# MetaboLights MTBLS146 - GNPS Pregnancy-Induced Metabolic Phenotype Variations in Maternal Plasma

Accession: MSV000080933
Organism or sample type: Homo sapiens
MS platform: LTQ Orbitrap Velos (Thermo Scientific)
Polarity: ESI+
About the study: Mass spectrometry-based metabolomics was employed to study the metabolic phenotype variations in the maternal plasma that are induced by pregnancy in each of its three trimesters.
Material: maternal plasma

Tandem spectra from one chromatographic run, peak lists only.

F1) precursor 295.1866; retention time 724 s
Tall, above 20% of base peak: 183.0521, 232.8912, 263.3327, 277.2944
Medium, 5-20%: 251.1416, 252.2996, 265.2455, 267.2116
Short, below 5%: 149.0352, 177.1704, 179.1702, 207.2116, 218.9097, 223.0282, 234.0169, 235.0100, 237.2605, 239.0357, 253.2137, 254.1595, 266.1837, 290.1469

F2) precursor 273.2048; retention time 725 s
Tall, above 20% of base peak: 143.0772, 161.1031
Medium, 5-20%: 129.0530, 241.2008
Short, below 5%: 111.1391, 162.1303, 215.1512, 228.2265, 229.2100, 230.2167, 240.1407, 243.0777, 245.0605, 255.2988

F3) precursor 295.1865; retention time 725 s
Tall, above 20% of base peak: 183.1354, 232.9193, 277.3412
Medium, 5-20%: 251.2423, 263.3194, 267.2515
Short, below 5%: 169.1700, 191.1976, 211.1469, 218.9032, 223.0305, 235.1556, 236.0496, 252.2413, 253.2080, 254.2088, 265.1131, 279.1485, 280.3434, 281.2793, 283.0953, 286.7720

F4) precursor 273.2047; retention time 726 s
Tall, above 20% of base peak: 143.0831, 161.0605
Medium, 5-20%: 129.1291, 241.1695
Short, below 5%: 111.0970, 161.8716, 215.2575, 227.1486, 228.1553, 229.1776, 230.1202, 231.2169, 240.1568, 243.0096, 244.2070, 245.2032, 255.2755, 263.9259

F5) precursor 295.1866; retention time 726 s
Tall, above 20% of base peak: 183.0564, 232.9185, 263.1379, 277.3312
Medium, 5-20%: 233.9273, 235.1530, 237.1473, 251.1331, 264.2364, 265.1786, 267.2357, 280.3444
Short, below 5%: 171.1986, 185.2096, 199.2007, 218.9408, 223.1654, 235.8356, 239.2787, 249.3040, 252.2137, 259.1940

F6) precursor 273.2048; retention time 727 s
Tall, above 20% of base peak: 143.0262, 161.0584
Medium, 5-20%: 129.0476, 241.1836
Short, below 5%: 111.0106, 115.1369, 215.1976, 217.1430, 227.1712, 228.1922, 229.1351, 230.1886, 231.1433, 235.7982, 242.1528, 243.0710, 244.1677, 245.1270, 255.2834, 263.8994

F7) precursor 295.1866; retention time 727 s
Tall, above 20% of base peak: 183.0545, 232.8788, 263.2905, 277.2465
Medium, 5-20%: 250.3042, 251.1453, 265.1734, 267.2529
Short, below 5%: 151.1818, 209.2672, 219.0413, 222.9551, 234.0176, 238.2284, 239.8298, 252.2097, 253.2891, 254.1755, 262.2599, 264.3025, 266.2920, 279.2295

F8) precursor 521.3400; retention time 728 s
Tall, above 20% of base peak: 502.5814, 503.4457
Short, below 5%: 443.4728, 504.3218

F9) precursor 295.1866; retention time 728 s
Tall, above 20% of base peak: 183.0699, 232.9060, 263.1379, 277.3079
Medium, 5-20%: 223.0673, 251.0735, 252.1937, 264.2151, 265.2240, 267.2431, 278.2159, 280.3454
Short, below 5%: 199.1118, 218.8998, 233.9261, 237.1865, 238.2319, 249.3075, 254.2891, 259.3069, 266.3186, 286.2641

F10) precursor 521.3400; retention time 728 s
Tall, above 20% of base peak: 503.4967
Medium, 5-20%: 504.2759
Short, below 5%: 258.3251, 443.3981, 461.3760

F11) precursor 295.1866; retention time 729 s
Tall, above 20% of base peak: 183.0840, 232.9199, 277.3427
Medium, 5-20%: 218.9977, 251.1068, 263.2838, 265.2666, 267.2424
Short, below 5%: 172.1609, 179.0408, 185.1912, 193.0347, 207.1749, 211.1783, 223.1461, 225.2805, 233.8794, 235.0576, 237.1620, 238.2875, 239.1786, 280.3116

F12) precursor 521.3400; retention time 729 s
Tall, above 20% of base peak: 502.6129, 503.4325
Short, below 5%: 185.1880, 258.2592, 443.4164, 504.2688

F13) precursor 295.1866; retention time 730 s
Tall, above 20% of base peak: 183.0360, 232.8628, 263.2714
Medium, 5-20%: 233.9864, 251.0933, 262.3177, 265.2063, 266.9708, 280.2460
Short, below 5%: 163.1972, 165.1781, 185.2036, 221.2574, 223.0253, 237.2784, 249.3011, 252.1685, 253.1010, 254.1774, 258.8969, 267.9756, 283.1104

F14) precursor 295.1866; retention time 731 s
Tall, above 20% of base peak: 183.0612, 232.8775, 277.3062
Medium, 5-20%: 233.9903, 251.1735, 265.1047, 266.1982, 267.1731, 280.1956
Short, below 5%: 135.1314, 139.1688, 197.2517, 219.0048, 219.9051, 223.0558, 235.1573, 237.2721, 239.1198, 250.3044, 252.1523, 259.3010, 278.2775

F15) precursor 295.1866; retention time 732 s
Tall, above 20% of base peak: 183.0553, 232.8762, 263.1265, 277.1893
Medium, 5-20%: 233.8899, 250.9639, 265.2029, 267.3238
Short, below 5%: 197.2319, 219.0105, 235.0215, 237.2434, 238.3009, 249.2844, 250.2186, 252.2009, 253.2802, 259.2588, 266.7019, 278.2440, 280.2874, 286.1479

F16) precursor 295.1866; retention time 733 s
Tall, above 20% of base peak: 183.0425, 232.8972, 277.2791
Medium, 5-20%: 233.8788, 250.3130, 251.0505, 263.2436, 265.0928
Short, below 5%: 193.1139, 199.0688, 217.2178, 218.9140, 223.0536, 235.1603, 237.2429, 239.2159, 249.2509, 252.2317, 253.1845, 267.2666, 279.3257, 280.3088

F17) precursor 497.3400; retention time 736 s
Tall, above 20% of base peak: 478.6843, 479.5179
Short, below 5%: 185.1720, 258.2396, 480.2963

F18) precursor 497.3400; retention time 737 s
Tall, above 20% of base peak: 479.4085
Medium, 5-20%: 185.0738
Short, below 5%: 258.1887, 419.3189

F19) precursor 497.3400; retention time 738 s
Tall, above 20% of base peak: 479.4372
Medium, 5-20%: 185.1254
Short, below 5%: 258.1995, 313.3832, 480.1566

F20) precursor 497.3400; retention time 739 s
Tall, above 20% of base peak: 478.6891
Short, below 5%: 185.1349

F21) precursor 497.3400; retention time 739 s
Tall, above 20% of base peak: 479.3701
Medium, 5-20%: 185.0530
Short, below 5%: 258.1905, 419.3520

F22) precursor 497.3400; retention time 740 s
Tall, above 20% of base peak: 478.6622, 479.4142
Short, below 5%: 185.0993

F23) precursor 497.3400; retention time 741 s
Tall, above 20% of base peak: 478.6634, 479.4282
Short, below 5%: 185.0783

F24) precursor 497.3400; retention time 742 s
Tall, above 20% of base peak: 478.6765
Short, below 5%: 185.1310

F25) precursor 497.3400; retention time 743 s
Tall, above 20% of base peak: 478.6701, 479.5844
Short, below 5%: 185.1281

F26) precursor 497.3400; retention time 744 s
Tall, above 20% of base peak: 478.6673, 479.4305
Short, below 5%: 185.1240

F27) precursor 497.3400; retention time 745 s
Tall, above 20% of base peak: 479.3489
Medium, 5-20%: 185.0713
Short, below 5%: 166.1791, 258.1865, 313.3904, 419.3167

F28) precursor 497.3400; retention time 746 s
Tall, above 20% of base peak: 478.6666
Short, below 5%: 185.1361, 258.2296

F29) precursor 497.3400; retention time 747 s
Tall, above 20% of base peak: 184.1022, 478.6757, 479.4036
Short, below 5%: 185.0824

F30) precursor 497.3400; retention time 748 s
Tall, above 20% of base peak: 478.6601, 479.5788
Short, below 5%: 185.1124, 258.1856

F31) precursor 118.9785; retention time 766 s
Tall, above 20% of base peak: 87.0071, 88.9934
Medium, 5-20%: 91.0784, 105.0110
Short, below 5%: 74.9912, 90.1119, 104.0396

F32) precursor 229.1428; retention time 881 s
Tall, above 20% of base peak: 129.1016, 147.0614, 211.1500
Medium, 5-20%: 111.1198, 193.1645, 197.0733, 199.0659
Short, below 5%: 117.1033, 141.1224, 159.1818, 173.2031, 183.0698, 185.1784, 186.1407, 187.1752, 201.1131, 212.1896, 214.2361

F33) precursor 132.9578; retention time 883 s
Tall, above 20% of base peak: 88.9689, 101.0280
Medium, 5-20%: 87.0271, 87.9742, 105.1127
Short, below 5%: 90.0173, 91.0919, 103.0351, 115.0658, 116.1394, 119.1332

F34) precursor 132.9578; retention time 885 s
Tall, above 20% of base peak: 89.0054, 101.0437
Medium, 5-20%: 87.0752, 105.0757
Short, below 5%: 90.0443, 102.1367, 118.9978

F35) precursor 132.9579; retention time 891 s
Tall, above 20% of base peak: 88.9783, 101.0072
Medium, 5-20%: 87.0818
Short, below 5%: 86.0938, 88.0053, 89.9829, 91.0961, 103.0804, 115.0765, 119.1059

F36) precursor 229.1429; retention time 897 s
Tall, above 20% of base peak: 129.1034, 147.0462, 211.1349
Medium, 5-20%: 111.0694, 193.1280, 197.0285
Short, below 5%: 117.1408, 141.1799, 173.1940, 183.1109, 185.0302, 186.1367, 187.1015, 198.9907, 201.0221, 212.0055, 213.0737

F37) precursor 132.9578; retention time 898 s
Tall, above 20% of base peak: 88.9514, 101.0240
Medium, 5-20%: 86.1035, 87.0977, 105.0876
Short, below 5%: 88.0702, 89.9860, 91.0981, 97.0749, 103.0324, 115.1441, 115.9309, 118.9925

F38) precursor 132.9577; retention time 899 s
Tall, above 20% of base peak: 89.0041, 101.0383
Medium, 5-20%: 86.1208, 87.0452, 105.0847
Short, below 5%: 88.0998, 90.0279, 103.0259, 115.0628, 119.0680

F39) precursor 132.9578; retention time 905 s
Tall, above 20% of base peak: 88.9718, 101.0360
Medium, 5-20%: 87.0870, 105.0817
Short, below 5%: 88.0105, 90.0195, 103.1250, 115.0260, 119.0073

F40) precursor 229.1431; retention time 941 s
Tall, above 20% of base peak: 129.1010, 147.0982, 211.1645
Medium, 5-20%: 111.1362, 193.1263, 197.1274, 199.0649
Short, below 5%: 117.1340, 173.1679, 183.0858, 185.0720, 187.1897, 201.0903

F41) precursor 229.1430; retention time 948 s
Tall, above 20% of base peak: 129.1036, 147.1182, 211.1674
Medium, 5-20%: 111.1387, 193.1295, 197.0609, 199.0154
Short, below 5%: 141.1295, 173.2034, 183.0507, 185.0450, 187.0549, 201.1000

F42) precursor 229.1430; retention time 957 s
Tall, above 20% of base peak: 129.1010, 147.0958, 211.1666
Medium, 5-20%: 111.0921, 193.1247, 197.0375
Short, below 5%: 117.0306, 141.1708, 173.1169, 183.0583, 185.1995, 186.0756, 187.1829, 198.9992, 200.1045, 201.1233

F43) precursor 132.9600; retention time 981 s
Tall, above 20% of base peak: 88.9938, 101.0399
Medium, 5-20%: 87.1071
Short, below 5%: 90.0912, 105.1023, 115.1258, 119.0135

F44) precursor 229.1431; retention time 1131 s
Tall, above 20% of base peak: 129.1009, 147.0960, 211.1415
Medium, 5-20%: 111.0898, 193.1093, 197.0125
Short, below 5%: 83.0907, 101.1187, 141.1261, 183.0822, 185.0561, 198.9085, 201.1251, 212.1219

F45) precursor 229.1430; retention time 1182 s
Tall, above 20% of base peak: 129.1008, 147.1078, 211.1439
Medium, 5-20%: 111.1359, 193.1410
Short, below 5%: 71.0906, 141.1340, 182.9690, 185.1311, 187.2047, 197.0233, 199.0685, 200.9587
